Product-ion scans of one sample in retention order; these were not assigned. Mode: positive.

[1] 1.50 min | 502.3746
# mass/charge  Height
88.1120  1
89.0582  2
121.0649  2
133.0846  3
165.0895  3
177.1105  2
209.1196  2
247.2039  4
271.1533  2
291.2320  6
315.1805  1
335.2608  2
359.2054  15
361.2755  2
485.2979  2
485.3444  51
502.3714  100

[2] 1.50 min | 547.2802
# mass/charge  Height
59.0621  10
86.0961  2
89.0590  2
119.0846  6
125.0001  4
133.0846  3
177.1112  4
184.0724  84
185.0752  20
248.2098  2
292.2356  4
360.1994  2
383.1435  4
403.2285  4
404.2392  7
485.1126  2
488.2760  4
529.3474  10
529.3937  4
530.3742  22
530.3969  10
547.2781  100

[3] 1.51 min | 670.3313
# mass/charge  Height
523.1743  5
579.2163  15
581.2440  2
597.2285  5
635.2896  56
653.2953  100

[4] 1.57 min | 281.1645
# mass/charge  Height
121.0287  5
122.0318  3
123.0328  3
149.0229  48
150.0260  83
151.0278  100
205.0861  3
206.0861  6
207.0906  16
239.1457  4
281.1649  28

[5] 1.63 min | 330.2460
# mass/charge  Height
59.0594  2
91.0541  57
95.0864  2
109.0960  2
117.0685  3
149.0228  77
165.1155  3
205.0826  38
224.2404  2
226.2510  8
226.2634  2
239.0662  5
241.1936  4
263.2362  4
267.2201  2
277.2169  3
284.2408  8
295.2279  3
295.2565  3
312.3163  3
313.1433  82
313.1927  4
313.2219  11
313.2489  3
313.2777  5
330.2472  100

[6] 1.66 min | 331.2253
# mass/charge  Height
57.0693  1
59.0643  1
91.0556  6
92.0596  4
98.9833  5
117.0712  1
136.1174  1
149.0245  9
150.0257  9
169.0965  1
176.9859  3
178.9915  1
205.0857  3
206.0796  2
211.0674  1
227.2517  1
255.0010  2
272.1654  2
273.1303  1
285.2414  3
296.2858  1
314.1478  14
314.2306  8
331.2244  100

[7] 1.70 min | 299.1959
# mass/charge  Height
59.0649  2
95.0850  1
96.9517  2
130.9380  10
143.1146  1
149.0190  1
151.0287  1
152.0346  1
153.0135  1
156.0857  1
156.1095  1
180.9845  1
187.0010  16
198.1079  1
198.1214  1
239.1974  1
243.0582  8
264.2660  1
281.1778  1
282.1615  1
282.2604  1
282.2835  3
299.1956  100

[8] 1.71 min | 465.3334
# mass/charge  Height
59.0621  35
104.9898  1
209.0627  2
235.1455  5
301.1308  2
301.1383  2
315.1508  9
339.2858  1
367.1982  6
382.2222  2
405.0150  2
405.1875  4
405.2480  1
405.3105  1
430.0909  2
448.2525  1
465.3304  100

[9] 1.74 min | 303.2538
# mass/charge  Height
57.0719  2
59.0612  2
60.0458  9
71.0825  3
83.0881  3
95.0838  3
109.1010  5
211.2005  7
241.2727  5
250.2602  2
254.2208  3
255.2801  6
255.2909  13
261.1426  5
267.2912  10
285.1691  4
285.1853  2
285.2471  15
285.2597  3
285.2979  100
286.1607  3

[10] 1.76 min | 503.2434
# mass/charge  Height
88.1140  3
97.0758  6
105.0710  12
119.0835  15
122.0715  53
247.0919  3
293.1053  6
340.2918  3
340.3064  4
362.2760  2
369.1588  2
369.1832  2
382.2753  51
383.1407  4
383.1917  3
406.3599  10
415.2080  4
441.2314  5
442.2444  3
444.2572  10
459.2446  2
459.2657  2
460.2207  3
460.2526  40
460.2826  3
486.2971  5
486.3513  9
503.2433  100

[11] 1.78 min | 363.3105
# mass/charge  Height
59.0633  5
85.1004  4
89.0576  5
89.0657  9
89.0866  3
133.0902  17
149.0286  5
177.1134  6
184.0938  6
195.1220  74
197.1361  3
241.0238  5
242.9470  12
251.0462  19
280.1705  9
281.1710  24
281.1928  8
303.1457  6
310.2544  6
321.1884  6
322.2529  8
322.2846  6
328.1918  18
328.2401  18
328.2627  3
346.2679  20
363.3127  100

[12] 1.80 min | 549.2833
# mass/charge  Height
59.0620  27
119.0862  3
133.0618  9
162.9584  11
184.0714  100
185.0731  19
185.0833  6
271.0940  8
342.3030  6
429.2072  5
437.1945  49
467.3932  5
487.1120  3
489.1835  3
489.1933  9
489.2442  26
489.2732  3
490.2484  51
491.2576  7
531.3328  4
531.3481  9
532.1777  4
540.9067  4
547.6107  4

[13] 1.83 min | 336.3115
# mass/charge  Height
89.0607  22
107.0727  2
133.0852  8
151.0962  100
301.2921  2
319.2856  49
336.3139  58

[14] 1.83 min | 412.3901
# mass/charge  Height
59.0621  39
100.1127  1
131.0671  2
228.1964  1
293.1855  12
336.3221  1
352.2186  9
377.2742  1
377.3194  12
412.3896  100

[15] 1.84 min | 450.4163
# mass/charge  Height
59.0614  7
60.0710  2
88.1128  61
127.1190  3
141.1250  2
149.0228  4
157.0271  6
172.1499  3
175.0155  3
266.1244  4
283.1765  4
308.1561  4
391.1982  1
394.0900  1
433.1361  5
433.1550  4
433.2164  14
433.2330  10
433.2506  9
433.2646  4
433.3388  7
450.4147  100

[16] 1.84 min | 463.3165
# mass/charge  Height
59.0633  15
101.1058  2
147.0742  2
183.0630  2
287.1975  2
301.1407  7
341.0199  4
342.0198  9
343.1745  1
343.1997  12
344.1963  3
403.1689  3
430.1041  3
446.1393  9
446.3733  1
463.3134  100

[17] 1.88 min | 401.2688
# mass/charge  Height
59.0622  3
89.1180  1
116.0579  2
240.2641  3
252.2697  1
267.1566  2
281.1780  11
296.9586  1
298.2518  4
298.2760  7
301.1519  1
312.2985  1
319.0894  1
319.1864  1
340.3189  3
340.9422  1
341.0955  2
341.1900  4
341.2288  2
343.2016  2
365.3021  1
365.3324  1
383.3219  3
384.2473  2
401.2698  100

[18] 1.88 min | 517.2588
# mass/charge  Height
59.0616  1
59.0687  3
104.1068  4
105.0691  1
119.0840  24
120.0836  3
122.0699  2
131.0056  3
133.0656  3
135.0787  4
197.0844  3
245.1380  5
311.2617  1
312.2398  2
312.2772  4
374.9236  2
377.2680  1
383.1741  1
397.1633  4
457.1962  4
457.2777  4
458.2921  27
458.3173  4
466.0616  3
482.3600  3
500.2998  1
500.3693  1
517.2513  100

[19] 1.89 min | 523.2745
# mass/charge  Height
59.0618  17
86.0979  1
104.1062  3
125.0010  1
184.0725  13
185.0758  3
235.1525  1
339.2866  1
340.3018  2
443.3326  1
504.3441  1
505.3394  3
505.3649  1
521.6799  3
523.2703  100

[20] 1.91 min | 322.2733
# mass/charge  Height
84.0808  1
89.0574  4
133.0908  2
149.0153  3
149.0254  17
150.0251  13
151.0983  7
161.1291  7
197.1363  8
207.1379  6
221.1204  2
239.1453  11
249.1439  2
262.0008  5
262.9778  42
264.1952  7
287.1415  2
287.2336  10
305.1558  10
305.2433  2
305.2597  16
305.2754  2
322.2692  100

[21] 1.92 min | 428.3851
# mass/charge  Height
59.0620  24
88.1124  7
100.0191  1
102.1310  2
105.0288  1
119.0879  1
146.0300  1
224.1066  2
271.1536  8
271.1652  3
293.1737  3
294.1814  10
309.2771  10
312.2643  1
327.0852  2
327.2167  1
368.2172  8
370.1884  1
375.3666  1
383.3226  1
383.3327  2
410.3586  1
411.1911  1
411.2950  1
411.3154  9
411.3405  1
411.3557  1
428.3821  100

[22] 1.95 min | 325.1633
# mass/charge  Height
88.1129  70
105.0680  21
149.0219  48
150.0262  29
151.1438  16
184.0735  30
191.0842  54
192.0916  59
192.9530  27
193.0942  15
203.0800  14
205.0827  22
206.0865  19
220.0876  100
221.0908  51
223.1066  20
229.0987  20
242.1931  14
247.1205  14
266.1860  15
275.2566  15
279.1645  15
280.1617  68
281.1335  37
283.1768  17
307.2246  16
307.2593  16
309.2080  22

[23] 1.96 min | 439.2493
# mass/charge  Height
59.0609  4
88.1149  8
119.0844  3
129.0516  2
133.0694  3
133.1051  8
135.0816  8
161.1255  2
177.1249  4
199.1185  4
207.1011  11
240.1508  7
263.1361  5
319.1943  97
320.1902  2
335.2818  2
379.1322  6
379.1433  6
379.2192  31
422.3561  12
439.2533  100

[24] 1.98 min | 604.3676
# mass/charge  Height
59.0682  8
88.1117  69
104.1044  7
219.1723  15
325.1969  6
325.2308  21
326.2211  100
386.1734  13
441.3224  42
451.3483  7
463.3408  94
517.2535  15
532.3398  31
563.2675  52
587.3986  24

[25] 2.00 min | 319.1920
# mass/charge  Height
59.0620  2
81.0664  1
98.9714  1
107.0859  1
119.0134  1
133.0979  1
151.0964  1
154.0306  2
155.0296  1
161.1302  1
165.1621  1
214.9525  3
236.1045  1
236.1362  2
240.9886  1
256.9940  3
260.1032  1
284.1867  1
299.1789  1
301.2853  3
301.2983  1
302.1782  2
302.2579  1
319.1947  100

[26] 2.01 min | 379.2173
# mass/charge  Height
100.1116  7
101.1115  3
204.0763  3
214.9519  6
232.0758  18
250.0841  28
257.0088  2
296.1611  3
296.1837  2
318.9966  3
319.1928  100
320.1974  2
323.2135  5

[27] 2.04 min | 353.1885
# mass/charge  Height
57.0705  1
67.0565  1
69.0710  1
74.0975  3
83.0497  8
95.0842  2
133.1009  1
147.0800  2
147.1180  3
159.0170  2
161.1348  2
196.1780  1
203.1746  1
211.0510  1
248.2169  1
293.1773  1
293.2135  1
300.2716  2
301.2901  1
318.2751  1
319.3074  6
335.2064  1
335.2943  1
335.3039  2
336.1619  2
336.1969  1
336.3068  25
353.1887  100

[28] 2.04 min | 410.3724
# mass/charge  Height
59.0631  23
132.1323  1
132.1383  3
149.0277  2
223.1399  1
316.3216  2
351.2631  4
352.3275  2
392.3452  2
393.2068  2
393.2768  2
410.3763  100

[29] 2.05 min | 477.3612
# mass/charge  Height
59.0629  10
59.0728  2
71.0628  4
89.0654  6
133.0871  15
221.1278  6
314.2690  8
319.1885  19
343.1872  12
362.2221  17
370.7364  50
417.1340  18
417.2292  9
441.3231  9
460.2945  9
460.3762  9
468.8477  50
477.3639  100

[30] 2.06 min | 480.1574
# mass/charge  Height
149.0425  8
167.0513  2
167.0581  6
207.0310  35
209.0161  3
223.0627  71
265.0182  5
265.2569  3
266.9989  13
281.0535  100
297.0820  60
308.3125  3
339.2913  29
341.0185  7
355.0715  37
371.0985  37
371.1227  5
429.1073  7
439.3195  4
445.1165  20
462.2962  16
463.1262  53

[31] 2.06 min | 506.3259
# mass/charge  Height
147.0187  7
321.0284  28
335.1758  2
365.3025  5
377.0906  89
433.1548  54
488.3195  2
489.2184  100

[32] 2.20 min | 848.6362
# mass/charge  Height
89.0581  7
184.0746  10
316.3197  6
329.3034  6
360.3733  5
531.2719  10
547.3257  5
549.4933  46
569.2231  29
569.2463  14
570.2327  100
575.5001  30
577.5109  24
603.5507  10
635.3830  31
788.3597  5
830.5488  6
831.6080  43
845.9180  10

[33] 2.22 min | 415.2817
# mass/charge  Height
119.0860  5
135.0793  1
254.2832  1
295.1942  42
296.1966  2
312.2777  6
313.2039  1
355.1437  1
355.2182  11
397.3064  1
398.2692  2
415.2850  100

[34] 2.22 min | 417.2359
# mass/charge  Height
59.0613  1
119.0862  1
139.1264  1
149.0186  1
219.1104  1
221.1207  1
233.1562  1
254.2832  1
256.1915  1
268.1722  1
295.1844  2
296.1940  1
297.1959  4
314.2733  2
335.1963  2
336.3162  2
341.2794  1
353.3214  3
354.3334  3
357.2024  9
357.3059  1
381.3251  4
399.3202  18
400.2703  1
400.3607  4
417.2407  100

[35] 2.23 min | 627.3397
# mass/charge  Height
97.0756  24
139.1214  1
219.1749  4
301.1367  4
301.1498  1
301.2104  4
349.0020  1
349.1979  2
349.2203  1
349.2955  5
411.1814  1
507.1453  3
554.2206  5
609.3890  1
610.2325  2
610.2482  1
610.2784  3
610.3688  6
625.3276  1
627.3470  100

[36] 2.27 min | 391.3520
# mass/charge  Height
59.0629  12
71.0873  2
113.1332  2
149.0235  100
167.0329  13
261.1487  2
279.1606  8
391.3542  34

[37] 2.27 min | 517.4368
# mass/charge  Height
59.0627  19
122.0727  4
217.0803  1
223.0569  2
296.1934  1
340.2922  2
353.2442  2
369.1652  2
396.2869  5
397.1428  1
397.1977  6
401.2483  1
415.1523  2
416.1740  2
434.2560  3
437.2030  4
457.1645  3
457.1875  4
457.2246  2
457.2576  2
457.3089  3
458.2680  3
459.1994  2
461.1903  8
482.3991  2
500.3066  2
515.7784  2
517.4364  100

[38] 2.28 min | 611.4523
# mass/charge  Height
295.1943  93
355.2197  7
491.1396  2
551.4344  100
553.2518  2
553.2769  3

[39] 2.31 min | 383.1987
# mass/charge  Height
57.0714  1
81.0717  1
83.0510  3
107.0510  1
119.0862  8
147.0784  1
147.1140  1
157.0953  1
159.0159  2
175.1106  1
195.0399  1
211.0532  3
252.1886  1
283.1520  1
297.1298  1
301.1382  25
301.2122  13
323.1789  2
323.2061  1
323.2342  1
324.1971  1
327.1284  1
327.1441  1
365.3099  1
383.1994  100

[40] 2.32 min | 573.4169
# mass/charge  Height
160.9935  1
217.0443  3
261.0406  4
261.0583  1
279.0546  1
301.1357  1
317.1858  2
426.3339  1
453.1827  30
453.2542  2
513.1505  3
513.2026  3
513.2311  1
513.3111  2
517.2864  1
555.4008  3
556.3659  6
573.4150  100

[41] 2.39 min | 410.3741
# mass/charge  Height
59.0628  15
59.0719  2
88.1056  1
132.1358  4
132.1465  1
252.0497  2
308.2035  5
322.3159  11
350.1995  4
350.2166  3
350.2298  1
351.2289  5
369.2197  1
375.2636  7
393.2111  18
393.2977  11
393.3300  3
410.3743  100

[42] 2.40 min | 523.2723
# mass/charge  Height
59.0623  9
59.0841  1
211.0903  1
235.1408  3
277.1739  1
331.1555  2
403.1589  2
403.2111  11
463.1978  4
463.2988  1
487.3448  1
523.2759  100

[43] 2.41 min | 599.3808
# mass/charge  Height
107.0491  4
163.1044  4
217.1575  5
219.1717  9
301.1380  2
308.1205  3
309.2674  2
321.2050  12
353.2222  2
364.1880  5
371.2443  1
397.1988  2
470.2283  49
479.1897  4
526.2937  5
539.1068  3
539.2870  3
541.3540  3
581.5244  4
582.2529  4
582.3466  1
599.3777  100

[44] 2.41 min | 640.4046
# mass/charge  Height
59.0622  3
301.1380  1
328.3168  1
341.3066  2
345.2081  1
362.2585  1
379.0710  1
434.1372  1
459.2172  3
511.1691  7
520.2905  2
525.3741  1
567.2245  16
567.2556  3
579.1595  2
579.1761  2
580.2978  7
604.3019  2
605.2706  1
622.3451  1
623.2362  1
623.2950  47
640.4090  100

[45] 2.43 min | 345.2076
# mass/charge  Height
56.9654  1
98.9858  1
110.9794  1
119.0102  1
123.0449  1
155.0349  2
173.1173  1
174.9980  1
197.0730  1
215.0324  1
229.0973  4
251.0076  1
262.9841  4
277.2184  4
282.2886  1
285.1653  15
295.2278  2
310.2759  1
327.0699  2
327.1644  2
327.1797  2
327.2358  1
327.3164  5
328.0809  23
328.2017  2
328.2844  4
345.2106  100

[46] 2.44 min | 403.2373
# mass/charge  Height
59.0642  3
197.0680  2
301.1355  2
321.2107  100
343.1986  23
345.2039  9
345.2353  2
362.2167  2
362.2337  3
367.2925  2
385.3566  2
386.2132  2
386.3139  5

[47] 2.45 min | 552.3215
# mass/charge  Height
59.0613  9
88.1084  4
88.1167  8
104.1126  1
119.0872  3
184.0735  12
185.0710  3
186.0756  2
235.1465  6
279.1600  4
331.1398  2
355.0960  6
388.2727  5
474.3168  7
476.2249  24
492.1877  8
494.2390  11
517.3671  4
534.3979  18
552.3169  100

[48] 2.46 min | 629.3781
# mass/charge  Height
133.0877  18
134.0941  9
163.1091  6
177.1123  15
219.1808  9
285.2782  10
301.1464  12
345.2221  6
346.2078  20
347.2171  8
351.1008  6
351.2293  81
394.1858  5
415.2640  20
416.2647  24
488.2783  9
500.2474  14
556.3179  10
569.1775  8
584.3696  5
588.4971  14
611.4842  6
612.3428  24
612.3655  14
612.4080  5
612.4760  75
612.5183  9
629.3854  100

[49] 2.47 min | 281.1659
# mass/charge  Height
121.0263  3
122.0338  3
123.0332  3
149.0221  56
150.0264  78
151.0273  100
205.0853  4
206.0878  6
207.0929  18
281.1628  28

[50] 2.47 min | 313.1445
# mass/charge  Height
65.0394  3
91.0550  82
121.0314  3
149.0229  100
165.1314  4
205.0849  33
235.1506  3
239.0723  3
254.1567  2
271.1790  2
281.2464  3
295.2228  4
295.2489  2
296.1634  2
313.1469  77

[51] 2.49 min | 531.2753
# mass/charge  Height
91.0540  1
119.0854  30
122.0718  6
133.0640  8
135.0757  1
235.1447  3
243.0984  1
263.1285  6
279.1081  1
307.1203  2
397.1986  6
410.3090  7
411.1822  5
437.2045  1
471.1557  1
472.3071  1
496.3737  1
531.2722  100

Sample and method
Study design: Huh-7 (HuH-7 Lok) hepatoma cells with stable overexpression or shRNA knockdown of NAFLD-associated genes (GCKR, PPP1R3B, TM6SF2) were lipid-starved and loaded with oleic acid. Untargeted lipidomics compares each modified line with its vector or non-targeting control.
Sample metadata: run type: pooled QC; method: positive mode QTOF lipidomics
Study: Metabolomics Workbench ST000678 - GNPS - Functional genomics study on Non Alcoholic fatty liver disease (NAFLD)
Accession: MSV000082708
